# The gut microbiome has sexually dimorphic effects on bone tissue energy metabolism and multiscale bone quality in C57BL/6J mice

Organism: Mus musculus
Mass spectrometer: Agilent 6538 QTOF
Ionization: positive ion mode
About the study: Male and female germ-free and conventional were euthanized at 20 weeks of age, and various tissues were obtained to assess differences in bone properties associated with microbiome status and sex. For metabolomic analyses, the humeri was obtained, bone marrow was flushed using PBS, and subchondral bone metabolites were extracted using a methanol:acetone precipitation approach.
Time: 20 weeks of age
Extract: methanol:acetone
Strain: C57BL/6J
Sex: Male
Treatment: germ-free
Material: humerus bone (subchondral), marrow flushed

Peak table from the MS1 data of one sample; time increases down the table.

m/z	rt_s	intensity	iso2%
128.948	721	1.2e3	-
297.158	721	9.3e2	-
164.925	722	2.7e3	-
226.948	722	2.5e3	-
213.881	722	1.6e3	-
295.188	722	1.5e3	-
193.991	722	8.3e2	-
120.964	724	3.1e3	-
100.932	724	1.6e3	-
221.874	724	9.8e2	-
237.869	725	1.3e3	-
113.935	725	1.1e3	-
108.077	726	3.9e3	-
126.965	728	3.2e3	-
134.891	728	1.9e3	-
166.128	728	1.9e3	-
198.125	728	1.4e3	-
1521.959	728	9.1e2	-
124.175	728	7.6e2	-
161.977	729	1.6e3	-
213.886	729	1.5e3	-
243.936	729	1.4e3	-
162.123	729	1.1e3	-
166.133	731	1.3e3	-
217.097	732	4.3e3	-
158.972	732	1.1e3	-
215.083	732	9.7e2	-
140.915	733	1.3e3	-
124.160	733	1.0e3	-
123.154	733	9.3e2	-
100.074	733	9.3e2	-
323.221	733	7.9e2	-
241.882	735	1.4e3	-
240.839	735	7.9e2	-
124.183	736	7.6e2	-
115.975	737	2.2e3	-
262.918	737	1.7e3	-
1559.908	737	1.6e3	-
220.932	737	1.4e3	-
221.874	737	1.2e3	-
